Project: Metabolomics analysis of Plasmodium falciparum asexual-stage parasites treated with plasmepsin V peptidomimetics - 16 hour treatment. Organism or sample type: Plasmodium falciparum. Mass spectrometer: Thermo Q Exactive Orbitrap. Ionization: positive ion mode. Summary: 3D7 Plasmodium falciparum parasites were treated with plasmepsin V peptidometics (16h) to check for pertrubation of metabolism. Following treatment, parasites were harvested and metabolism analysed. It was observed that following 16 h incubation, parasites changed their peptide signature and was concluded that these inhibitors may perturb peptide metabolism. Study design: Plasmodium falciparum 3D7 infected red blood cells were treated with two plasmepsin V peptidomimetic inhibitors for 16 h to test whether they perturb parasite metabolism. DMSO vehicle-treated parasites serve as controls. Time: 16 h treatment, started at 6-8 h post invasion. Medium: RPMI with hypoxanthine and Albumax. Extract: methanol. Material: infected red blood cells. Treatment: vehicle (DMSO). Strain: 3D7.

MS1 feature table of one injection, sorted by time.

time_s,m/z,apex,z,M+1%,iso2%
452,393.311,6.9e4,-,-,-
452,256.164,6.8e4,-,-,-
452,129.102,6.5e4,-,-,-
452,520.337,6.3e4,-,-,-
452,135.101,5.1e4,-,-,-
452,218.110,5.0e4,-,-,-
452,726.558,4.6e4,-,-,-
452,466.329,4.3e4,-,-,-
452,687.301,3.7e4,-,-,-
452,225.196,3.7e4,-,-,-
452,400.341,3.5e5,1,27,-
452,387.248,3.1e5,-,-,-
452,195.122,3.0e5,-,-,-
452,165.113,8.8e4,-,-,-
455,92.044,1.5e5,-,-,-
456,271.139,3.1e5,-,-,-
456,272.233,2.7e5,-,-,-
456,169.876,2.4e5,-,-,-
457,475.826,3.5e5,-,-,-
458,669.436,3.6e5,-,-,-
458,250.006,3.3e5,-,-,-
458,343.305,3.0e5,-,-,-
458,599.401,2.6e5,-,-,-
458,230.102,2.4e5,-,-,-
458,85.064,2.0e5,-,-,-
459,760.582,3.0e5,-,-,-
459,299.080,1.4e5,-,-,-
459,680.926,1.0e5,-,-,-
460,814.686,2.2e5,-,-,-
461,788.609,1.5e5,-,-,-
461,692.421,1.5e5,-,-,-
461,656.425,1.1e5,-,-,-
461,758.565,1.0e5,-,-,-
461,668.426,9.7e4,-,-,-
461,782.564,9.5e4,1,60,-
461,784.579,8.0e4,-,-,-
461,703.572,7.6e4,-,-,-
461,138.055,7.2e4,-,-,-
461,271.074,6.4e4,-,-,-
461,147.076,3.7e4,-,-,-
462,464.882,3.1e5,-,-,-
462,787.666,1.9e5,1,46,-
462,734.565,1.1e5,-,-,-
462,786.596,9.9e4,-,-,-
462,762.595,8.9e4,-,-,-
462,357.282,7.3e4,-,-,-
462,251.164,7.2e4,-,-,-
462,116.070,5.1e4,-,-,-
462,204.087,4.9e4,-,-,-
463,266.138,1.1e5,-,-,-
463,168.123,4.5e4,-,-,-
464,817.704,8.0e4,-,-,-
464,864.785,5.4e4,-,-,-
465,486.835,1.3e5,-,-,-
465,244.154,1.1e5,-,-,-
465,144.982,3.1e5,-,-,-
465,190.144,8.3e4,-,-,-
465,811.798,7.9e4,-,-,-
466,402.882,3.6e5,-,-,-
466,800.810,2.9e5,-,-,-
466,694.846,2.2e5,-,-,-
466,304.299,2.1e5,1,28,-
466,400.243,1.1e5,-,-,-
466,592.829,6.5e4,-,-,-
466,780.799,4.5e4,-,-,-
466,801.681,3.9e4,-,-,-
466,790.319,3.4e4,-,-,-
467,424.863,2.3e5,-,-,-
467,654.828,2.0e5,-,-,-
467,124.039,1.1e5,-,-,-
467,269.160,9.0e4,-,-,-
467,228.083,5.2e4,-,-,-
467,195.065,4.7e4,-,-,-
467,304.248,4.4e4,-,-,-
468,979.763,9.7e4,-,-,-
468,1158.719,6.5e4,-,-,-
468,539.846,6.3e4,-,-,-
468,250.188,5.4e4,-,-,-
468,636.792,5.3e4,-,-,-
468,341.885,4.9e4,-,-,-
468,165.113,4.3e4,-,-,-
468,142.086,4.1e4,-,-,-
468,1125.745,3.9e4,-,-,-
468,706.339,3.8e4,-,-,-
469,146.980,1.6e5,-,-,-
469,1030.775,1.0e5,-,-,-
469,698.790,7.2e4,-,-,-
469,832.309,3.9e4,-,-,-
470,252.928,3.9e5,-,-,-
470,884.792,2.6e5,-,-,-
470,486.867,2.5e5,-,-,-
470,134.060,1.6e5,-,-,-
470,251.164,7.6e4,-,-,-
470,455.159,6.8e4,-,-,-
470,692.421,6.6e4,-,-,-
470,506.873,6.6e4,-,-,-
470,1041.761,6.5e4,-,-,-
470,927.283,5.5e4,-,-,-
470,717.329,5.5e4,-,-,-
470,295.165,4.9e4,-,-,-
471,152.070,3.6e5,1,12,-
471,196.063,3.4e5,-,-,-
471,218.046,6.5e4,-,-,-
471,382.178,5.7e4,-,-,-
471,196.078,5.0e4,-,-,-
471,759.571,3.9e4,-,-,-
472,784.582,7.7e4,-,-,-
472,393.165,7.3e4,-,-,-
472,1032.746,5.3e4,-,-,-
473,946.791,1.1e5,-,-,-
473,128.963,6.8e4,-,-,-
473,1147.728,5.3e4,-,-,-
473,340.191,4.8e4,-,-,-
473,453.238,3.7e4,-,-,-
474,990.754,9.8e4,-,-,-
474,106.971,8.7e4,-,-,-
474,177.091,5.5e4,-,-,-
474,227.213,4.9e4,-,-,-
474,177.054,4.6e4,-,-,-
475,212.935,2.7e5,-,-,-
475,150.055,1.3e5,-,-,-
475,822.792,1.1e5,-,-,-
475,1083.752,6.9e4,-,-,-
475,633.849,3.5e4,-,-,-
476,843.724,3.8e4,-,-,-
477,864.785,6.7e4,-,-,-
477,675.338,4.1e4,-,-,-
477,173.165,3.6e4,-,-,-
478,274.934,2.5e5,-,-,-
478,610.864,2.5e5,-,-,-
478,862.810,1.1e5,-,-,-
478,676.809,9.0e4,-,-,-
478,218.110,5.9e4,-,-,-
478,780.799,5.1e4,-,-,-
478,169.069,4.7e4,-,-,-
478,319.903,4.2e4,-,-,-
478,169.949,3.9e4,-,-,-
479,132.964,4.5e4,-,-,-
479,131.118,4.3e4,-,-,-
479,372.249,3.8e4,-,-,-
479,844.776,3.7e4,-,-,-
480,716.828,3.4e5,1,15,-
480,508.846,1.1e5,-,-,-
480,1189.721,7.0e4,-,-,-
480,453.276,6.9e4,-,-,-
480,130.957,6.2e4,-,-,-
480,128.943,5.0e4,-,-,-
480,1012.736,4.3e4,-,-,-
480,219.133,4.0e4,-,-,-
480,938.273,3.8e4,-,-,-
481,194.067,2.6e5,-,-,-
481,801.811,6.9e4,-,-,-
481,499.828,5.4e4,-,-,-
481,969.773,4.8e4,-,-,-
482,738.810,1.2e5,-,-,-
482,614.809,8.0e4,-,-,-
482,128.963,5.2e4,-,-,-
482,249.205,4.1e4,-,-,-
482,680.423,4.0e4,-,-,-
482,528.854,3.9e4,-,-,-
482,1000.278,3.6e4,-,-,-
482,173.128,3.4e4,-,-,-
483,601.846,1.1e5,-,-,-
483,1220.718,8.7e4,-,-,-
483,103.050,6.2e4,-,-,-
483,227.138,5.1e4,-,-,-
483,230.139,4.1e4,-,-,-
483,150.026,3.9e4,-,-,-
483,156.102,3.6e4,-,-,-
484,1273.702,5.0e4,-,-,-
484,1116.729,4.6e4,-,-,-
484,145.097,4.4e4,-,-,-
484,581.836,4.2e4,-,-,-
484,128.070,5.9e4,-,-,-
485,691.917,7.2e4,-,-,-
486,234.133,2.3e5,-,-,-
486,361.139,1.1e5,1,27,-
486,208.938,9.1e4,-,-,-
486,1011.765,4.3e4,-,-,-
486,517.866,4.2e4,-,-,-
487,244.081,8.9e4,-,-,-
487,592.799,5.5e4,-,-,-
487,1242.696,4.4e4,-,-,-
487,163.133,3.9e4,-,-,-
487,266.063,3.8e4,-,-,-
488,442.900,1.8e5,-,-,-
488,621.855,1.6e5,-,-,-
488,297.921,4.5e4,-,-,-
488,475.873,4.3e4,-,-,-
488,259.165,3.5e4,-,-,-
489,263.138,3.4e5,1,20,-
489,789.818,1.7e5,-,-,-
489,1041.763,5.9e4,-,-,-
489,163.075,4.1e4,-,-,-
489,239.127,3.8e4,-,-,-
490,691.417,9.9e4,-,-,-
490,302.564,6.6e4,-,-,-
490,885.292,6.1e4,-,-,-
490,158.154,5.5e4,-,-,-
490,748.328,4.6e4,-,-,-
490,790.320,4.4e4,-,-,-
491,358.892,1.5e5,-,-,-
491,895.783,1.0e5,-,-,-
491,937.773,9.3e4,-,-,-
491,612.835,6.3e4,-,-,-
491,162.040,5.4e4,-,-,-
491,1095.249,3.9e4,-,-,-
492,926.784,1.6e5,-,-,-
492,747.828,1.5e5,-,-,-
492,233.157,1.3e5,-,-,-
492,239.089,6.5e4,-,-,-
492,392.286,6.0e4,-,-,-
492,759.318,5.3e4,-,-,-
492,497.855,4.8e4,-,-,-
492,247.095,4.5e4,-,-,-
492,236.922,3.9e4,-,-,-
493,570.846,2.0e5,-,-,-
493,144.080,1.4e5,-,-,-
493,130.065,6.4e4,-,-,-
493,128.943,4.6e4,-,-,-
493,833.782,4.3e4,-,-,-
493,1200.716,3.9e4,-,-,-
494,358.918,3.4e5,-,-,-
494,118.065,1.1e5,-,-,-
494,146.060,8.1e4,-,-,-
494,530.828,7.8e4,-,-,-
494,1063.747,7.1e4,-,-,-
494,170.060,7.0e4,-,-,-
494,232.034,5.9e4,-,-,-
495,778.828,1.9e5,-,-,-
495,663.847,1.8e5,-,-,-
495,1052.757,1.4e5,-,-,-
495,114.055,1.4e5,-,-,-
495,383.216,9.4e4,-,-,-
495,212.033,8.8e4,-,-,-
495,251.164,7.9e4,-,-,-
495,393.863,7.5e4,-,-,-
495,1147.729,6.0e4,-,-,-
495,874.302,4.4e4,-,-,-
495,969.274,4.3e4,-,-,-
495,230.247,4.2e4,-,-,-
496,269.126,1.2e5,-,-,-
496,1094.747,9.5e4,-,-,-
496,114.091,8.7e4,-,-,-
496,811.800,8.3e4,-,-,-
496,256.059,7.8e4,-,-,-
496,759.818,6.1e4,-,-,-
497,143.073,5.4e4,-,-,-
497,885.292,4.0e4,-,-,-
498,590.855,1.4e5,-,-,-
498,129.957,1.0e5,-,-,-
498,706.336,6.0e4,-,-,-
498,948.764,5.7e4,-,-,-
498,340.203,5.4e4,-,-,-
498,151.032,4.2e4,-,-,-
498,664.346,4.1e4,-,-,-
499,707.809,4.4e4,-,-,-
500,968.774,2.0e5,-,-,-
500,552.809,1.5e5,-,-,-
500,204.123,5.0e4,-,-,-
500,128.963,4.4e4,-,-,-
501,1136.739,1.2e5,-,-,-
501,112.087,9.4e4,-,-,-
502,305.124,6.0e4,-,-,-
502,1242.699,5.5e4,-,-,-
502,527.886,4.9e4,-,-,-
503,720.774,3.6e4,-,-,-
503,180.065,3.0e5,-,-,-
503,537.873,8.3e4,-,-,-
503,691.918,4.5e4,-,-,-
503,969.272,4.3e4,-,-,-
503,365.206,4.0e4,-,-,-
504,549.867,3.9e4,-,-,-
505,276.180,1.5e5,1,24,-
505,130.966,8.4e4,-,-,-
505,340.190,6.6e4,-,-,-
505,340.338,5.0e4,-,-,-
505,605.803,4.6e4,-,-,-
505,453.238,4.3e4,-,-,-
505,833.784,4.0e4,-,-,-
506,134.027,1.5e5,-,-,-
506,906.773,1.1e5,-,-,-
506,464.835,6.3e4,-,-,-
506,352.754,4.7e4,-,-,-
506,841.711,4.0e4,-,-,-
506,605.304,3.7e4,-,-,-
506,176.037,3.6e4,-,-,-
507,842.800,2.2e5,-,-,-
507,199.169,5.9e4,-,-,-
507,314.280,4.9e4,-,-,-
507,372.248,4.1e4,-,-,-
507,723.472,3.8e4,-,-,-
508,758.819,2.0e5,-,-,-
508,727.818,1.1e5,-,-,-
508,453.277,6.7e4,-,-,-
508,874.301,5.5e4,-,-,-
508,435.854,4.5e4,-,-,-
508,342.265,4.4e4,-,-,-
508,365.127,4.1e4,-,-,-
508,172.096,3.7e4,-,-,-
509,413.858,1.4e5,-,-,-
509,769.809,1.0e5,-,-,-
509,251.164,7.2e4,-,-,-
509,340.203,5.2e4,-,-,-
509,633.848,4.6e4,-,-,-
509,1012.737,4.2e4,-,-,-
510,340.327,7.0e4,-,-,-
510,128.970,5.0e4,-,-,-
510,1011.264,4.3e4,-,-,-
511,242.099,3.1e5,1,14,-
511,171.149,9.6e4,-,-,-
511,329.005,6.0e4,-,-,-
511,373.231,4.5e4,-,-,-
511,188.032,4.2e4,-,-,-
511,623.828,4.1e4,-,-,-
511,190.049,3.9e4,-,-,-
511,499.827,3.7e4,-,-,-
512,268.103,2.1e5,-,-,-
512,698.790,6.0e4,-,-,-
512,128.070,5.8e4,-,-,-
512,214.143,5.1e4,-,-,-
512,302.116,4.0e4,-,-,-
513,302.149,1.8e5,1,22,-
513,915.791,1.1e5,-,-,-
513,1262.709,4.6e4,-,-,-
513,280.161,3.7e4,-,-,-
514,832.311,6.3e4,-,-,-
514,1200.714,4.9e4,-,-,-
514,193.142,4.6e4,-,-,-
514,707.809,4.2e4,-,-,-
515,999.774,9.9e4,-,-,-
515,1125.743,5.8e4,-,-,-
515,393.311,4.5e4,-,-,-
515,928.758,4.4e4,-,-,-
515,1001.745,4.2e4,-,-,-
516,1021.754,9.0e4,-,-,-
516,128.943,4.7e4,-,-,-
516,1231.708,4.2e4,-,-,-
517,128.963,4.5e4,-,-,-
517,183.101,4.3e4,-,-,-
517,146.081,4.2e4,-,-,-
518,592.798,7.1e4,-,-,-
518,245.095,5.7e4,-,-,-
518,927.782,4.0e4,-,-,-
519,251.069,5.7e4,-,-,-
519,581.837,5.2e4,-,-,-
519,1158.718,5.0e4,-,-,-
519,412.795,4.0e4,-,-,-
519,231.185,4.0e4,-,-,-
520,674.836,1.7e5,-,-,-
520,658.773,9.4e4,-,-,-
520,265.179,3.4e4,-,-,-
521,895.782,9.4e4,-,-,-
521,517.864,3.9e4,-,-,-
521,269.194,3.9e4,-,-,-
521,1000.274,3.8e4,-,-,-
522,215.138,1.8e5,1,17,-
522,256.059,1.1e5,-,-,-
522,251.164,7.7e4,-,-,-
522,284.222,6.3e4,-,-,-
522,453.277,5.8e4,-,-,-
522,163.133,4.6e4,-,-,-
522,95.060,4.3e4,-,-,-
522,207.124,4.0e4,-,-,-
522,217.180,3.6e4,-,-,-
522,163.075,4.6e4,-,-,-
522,299.712,4.1e4,-,-,-
522,539.847,4.0e4,-,-,-
522,341.885,3.9e4,-,-,-
522,294.206,3.9e4,-,-,-
522,259.165,3.8e4,-,-,-
523,327.007,4.9e4,-,-,-
523,885.292,4.4e4,2,134,-
523,128.963,4.3e4,-,-,-
524,696.819,4.9e4,-,-,-
524,843.800,4.4e4,-,-,-
524,387.247,3.6e4,-,-,-
525,340.327,5.7e4,-,-,-
525,340.178,4.3e4,-,-,-
525,227.212,3.9e4,-,-,-
525,213.177,3.5e4,-,-,-
526,151.061,2.5e5,1,6,-
526,643.837,1.0e5,-,-,-
526,1262.708,5.0e4,-,-,-
526,128.970,4.5e4,-,-,-
526,1179.228,3.7e4,-,-,-
527,1074.736,5.1e4,-,-,-
527,156.077,3.7e4,-,-,-
527,210.149,3.5e4,-,-,-
528,782.773,4.4e4,-,-,-
528,526.372,3.7e4,-,-,-
529,343.160,9.5e4,-,-,-
529,669.435,7.2e4,-,-,-
529,340.190,7.0e4,-,-,-
529,340.314,5.8e4,-,-,-
529,675.336,5.2e4,-,-,-
529,227.138,4.7e4,-,-,-
529,475.872,4.4e4,-,-,-
529,304.247,4.3e4,-,-,-
529,266.149,4.0e4,-,-,-
